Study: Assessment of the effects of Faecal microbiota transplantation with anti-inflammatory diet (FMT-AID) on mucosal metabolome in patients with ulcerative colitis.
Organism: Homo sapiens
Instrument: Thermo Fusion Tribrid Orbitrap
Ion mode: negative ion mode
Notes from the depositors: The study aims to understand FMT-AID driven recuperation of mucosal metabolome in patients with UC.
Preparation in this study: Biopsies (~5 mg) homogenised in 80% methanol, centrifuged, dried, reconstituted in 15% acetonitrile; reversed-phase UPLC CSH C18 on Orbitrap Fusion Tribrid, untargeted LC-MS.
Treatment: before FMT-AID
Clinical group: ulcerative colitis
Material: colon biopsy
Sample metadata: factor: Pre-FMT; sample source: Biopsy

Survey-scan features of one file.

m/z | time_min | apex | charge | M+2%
395.220 | 9.88 | 3.2e4 | - | -
336.160 | 9.88 | 2.3e4 | - | -
193.100 | 9.88 | 2.2e4 | - | -
558.334 | 9.88 | 2.2e4 | - | -
501.391 | 9.88 | 1.6e4 | - | -
289.148 | 9.88 | 1.3e4 | - | -
213.015 | 9.88 | 1.2e4 | - | -
211.061 | 9.88 | 9.8e3 | - | -
528.264 | 9.88 | 9.2e3 | - | -
450.299 | 9.91 | 6.6e4 | 1 | -
486.344 | 9.91 | 5.7e4 | - | -
374.328 | 9.91 | 4.6e4 | - | -
469.365 | 9.91 | 4.1e4 | - | -
471.242 | 9.91 | 3.7e4 | 1 | -
297.244 | 9.91 | 2.9e4 | - | -
432.161 | 9.91 | 2.8e4 | - | -
283.243 | 9.91 | 1.6e4 | - | -
501.282 | 9.91 | 1.5e4 | - | -
269.176 | 9.91 | 1.4e4 | - | -
451.164 | 9.94 | 6.3e4 | 1 | 38
201.150 | 9.94 | 5.6e4 | - | -
403.210 | 9.94 | 4.6e4 | - | -
453.232 | 9.94 | 3.5e4 | - | -
238.072 | 9.94 | 2.5e4 | - | -
287.223 | 9.94 | 2.4e4 | - | -
376.985 | 9.94 | 2.4e4 | - | -
501.178 | 9.94 | 1.9e4 | - | -
449.164 | 9.94 | 1.8e4 | - | -
363.210 | 9.94 | 1.4e4 | - | -
427.158 | 9.94 | 1.4e4 | - | -
610.268 | 9.94 | 1.3e4 | - | -
281.176 | 9.94 | 1.0e4 | - | -
622.409 | 9.94 | 1.0e4 | - | -
342.183 | 9.94 | 8.7e3 | - | -
178.977 | 9.94 | 8.7e3 | - | -
371.220 | 9.97 | 1.2e5 | 1 | -
243.197 | 9.97 | 8.2e4 | - | -
343.213 | 9.97 | 3.3e4 | - | -
439.208 | 9.97 | 3.2e4 | - | -
616.285 | 9.97 | 3.2e4 | - | -
480.289 | 9.97 | 2.3e4 | - | -
448.156 | 9.97 | 1.8e4 | - | -
417.213 | 9.97 | 1.7e4 | - | -
265.181 | 9.97 | 1.5e4 | - | -
709.399 | 9.97 | 1.3e4 | - | -
418.182 | 9.97 | 1.1e4 | - | -
433.191 | 10.00 | 9.0e4 | 1 | -
330.762 | 10.00 | 5.5e4 | - | -
490.166 | 10.00 | 4.8e4 | 1 | -
690.396 | 10.00 | 3.6e4 | 1 | -
580.235 | 10.00 | 2.6e4 | 1 | -
607.474 | 10.00 | 2.3e4 | 1 | -
325.173 | 10.00 | 2.2e4 | - | -
300.255 | 10.00 | 2.0e4 | - | -
72.993 | 10.00 | 8.9e3 | - | -
328.764 | 10.03 | 6.6e4 | - | -
488.315 | 10.03 | 4.8e4 | 1 | -
309.207 | 10.03 | 4.4e4 | - | -
380.281 | 10.03 | 4.2e4 | - | -
444.333 | 10.03 | 3.9e4 | - | -
255.233 | 10.03 | 3.4e4 | - | -
339.210 | 10.03 | 3.0e4 | - | -
157.087 | 10.03 | 1.7e4 | - | -
450.271 | 10.03 | 1.3e4 | - | -
297.208 | 10.03 | 1.1e4 | - | -
243.033 | 10.03 | 8.2e3 | - | -
275.165 | 10.06 | 1.1e5 | - | -
239.165 | 10.06 | 9.5e4 | - | -
313.239 | 10.06 | 7.4e4 | 1 | -
337.239 | 10.06 | 5.9e4 | - | -
264.088 | 10.06 | 4.6e4 | - | -
480.330 | 10.06 | 2.6e4 | - | -
303.244 | 10.06 | 2.4e4 | - | -
422.132 | 10.06 | 2.1e4 | - | -
325.195 | 10.06 | 2.1e4 | - | -
303.175 | 10.06 | 1.7e4 | - | -
480.327 | 10.06 | 1.5e4 | - | -
130.947 | 10.06 | 1.3e4 | - | -
480.194 | 10.06 | 1.2e4 | - | -
227.165 | 10.06 | 1.1e4 | - | -
347.184 | 10.09 | 1.1e5 | - | -
491.276 | 10.09 | 8.9e4 | - | -
363.254 | 10.09 | 7.4e4 | - | -
367.191 | 10.09 | 5.2e4 | - | -
283.192 | 10.09 | 4.3e4 | - | -
470.324 | 10.09 | 3.5e4 | - | -
302.634 | 10.09 | 3.3e4 | - | -
539.280 | 10.09 | 3.1e4 | - | -
255.197 | 10.09 | 2.1e4 | - | -
303.223 | 10.09 | 2.0e4 | - | -
383.176 | 10.09 | 1.8e4 | - | -
574.423 | 10.09 | 1.4e4 | - | -
182.075 | 10.09 | 1.1e4 | - | -
384.255 | 10.09 | 1.1e4 | - | -
125.035 | 10.09 | 9.6e3 | - | -
116.931 | 10.09 | 8.5e3 | - | -
271.192 | 10.12 | 8.5e4 | - | -
534.357 | 10.12 | 4.5e4 | - | -
470.349 | 10.12 | 4.0e4 | 1 | -
666.396 | 10.12 | 2.6e4 | 1 | -
341.233 | 10.12 | 2.3e4 | - | -
347.200 | 10.12 | 1.8e4 | - | -
303.199 | 10.12 | 1.7e4 | - | -
215.129 | 10.12 | 1.0e4 | - | -
255.160 | 10.12 | 9.9e3 | - | -
448.307 | 10.15 | 9.1e4 | 1 | -
247.170 | 10.15 | 6.8e4 | - | -
645.340 | 10.15 | 6.7e4 | - | -
389.237 | 10.15 | 5.7e4 | - | -
257.212 | 10.15 | 4.9e4 | - | -
349.238 | 10.15 | 3.7e4 | - | -
229.054 | 10.15 | 2.5e4 | - | -
239.068 | 10.15 | 2.4e4 | - | -
130.947 | 10.15 | 1.3e4 | - | -
398.132 | 10.15 | 1.2e4 | - | -
541.321 | 10.15 | 9.6e3 | - | -
279.233 | 10.18 | 1.1e5 | 1 | -
443.257 | 10.18 | 3.4e4 | - | -
466.167 | 10.18 | 2.8e4 | - | -
377.210 | 10.18 | 1.9e4 | - | -
100.935 | 10.18 | 1.4e4 | - | -
325.238 | 10.18 | 1.4e4 | - | -
424.156 | 10.18 | 1.2e4 | - | -
315.197 | 10.21 | 1.2e5 | - | -
221.155 | 10.21 | 1.2e5 | - | -
402.359 | 10.21 | 8.1e4 | 1 | -
427.164 | 10.21 | 3.3e4 | - | -
130.929 | 10.21 | 1.7e4 | - | -
535.360 | 10.21 | 1.7e4 | - | -
414.323 | 10.21 | 1.3e4 | - | -
429.159 | 10.21 | 1.2e4 | - | -
497.295 | 10.21 | 1.2e4 | - | -
115.923 | 10.21 | 9.0e3 | - | -
467.349 | 10.24 | 1.0e5 | - | -
393.172 | 10.24 | 8.4e4 | - | -
441.250 | 10.24 | 6.0e4 | - | -
599.321 | 10.24 | 5.4e4 | 1 | -
361.200 | 10.24 | 5.2e4 | - | -
173.538 | 10.24 | 4.2e4 | - | -
553.295 | 10.24 | 4.0e4 | - | -
666.060 | 10.24 | 3.0e4 | - | -
327.164 | 10.24 | 2.8e4 | - | -
408.161 | 10.24 | 2.0e4 | - | -
535.311 | 10.24 | 1.8e4 | - | -
303.136 | 10.24 | 1.4e4 | - | -
207.103 | 10.24 | 1.4e4 | - | -
606.275 | 10.24 | 1.3e4 | - | -
112.999 | 10.24 | 1.2e4 | - | -
118.933 | 10.24 | 1.2e4 | - | -
666.441 | 10.24 | 1.2e4 | - | -
102.938 | 10.24 | 1.2e4 | - | -
461.159 | 10.24 | 1.2e4 | - | -
291.164 | 10.24 | 1.2e4 | - | -
555.273 | 10.24 | 1.1e4 | - | -
115.907 | 10.24 | 1.1e4 | - | -
384.936 | 10.24 | 8.8e3 | - | -
771.519 | 10.24 | 8.0e3 | - | -
802.561 | 10.27 | 1.1e5 | 1 | 11
451.354 | 10.27 | 1.1e5 | 1 | -
826.561 | 10.27 | 7.9e4 | - | -
327.191 | 10.27 | 6.9e4 | - | -
363.254 | 10.27 | 6.1e4 | - | -
407.188 | 10.27 | 5.3e4 | - | -
305.212 | 10.27 | 5.1e4 | - | -
477.250 | 10.27 | 4.2e4 | - | -
482.303 | 10.27 | 3.8e4 | - | -
229.181 | 10.27 | 3.1e4 | - | -
455.248 | 10.27 | 2.5e4 | - | -
294.183 | 10.27 | 2.2e4 | - | -
498.290 | 10.27 | 2.2e4 | - | -
311.158 | 10.27 | 1.9e4 | - | -
325.120 | 10.27 | 1.9e4 | - | -
515.305 | 10.27 | 1.8e4 | - | -
369.228 | 10.27 | 1.7e4 | - | -
581.498 | 10.27 | 1.4e4 | - | -
870.549 | 10.27 | 1.4e4 | - | -
570.466 | 10.27 | 1.2e4 | - | -
657.332 | 10.27 | 1.2e4 | - | -
176.960 | 10.27 | 1.1e4 | - | -
169.087 | 10.27 | 1.1e4 | - | -
557.289 | 10.27 | 9.7e3 | - | -
454.235 | 10.27 | 8.9e3 | - | -
594.378 | 10.30 | 1.2e5 | 1 | -
385.200 | 10.30 | 1.1e5 | - | -
328.162 | 10.30 | 7.6e4 | - | -
276.197 | 10.30 | 4.6e4 | - | -
130.929 | 10.30 | 1.6e4 | - | -
160.976 | 10.30 | 1.3e4 | - | -
112.988 | 10.30 | 9.9e3 | - | -
246.075 | 10.30 | 8.2e3 | - | -
383.223 | 10.33 | 5.7e4 | - | -
313.181 | 10.33 | 2.9e4 | - | -
353.180 | 10.33 | 1.9e4 | - | -
84.990 | 10.33 | 1.3e4 | - | -
175.078 | 10.33 | 1.1e4 | - | -
372.901 | 10.33 | 1.1e4 | - | -
694.637 | 10.33 | 1.0e4 | - | -
112.023 | 10.33 | 8.6e3 | - | -
528.264 | 10.33 | 8.4e3 | - | -
529.281 | 10.36 | 1.0e5 | - | -
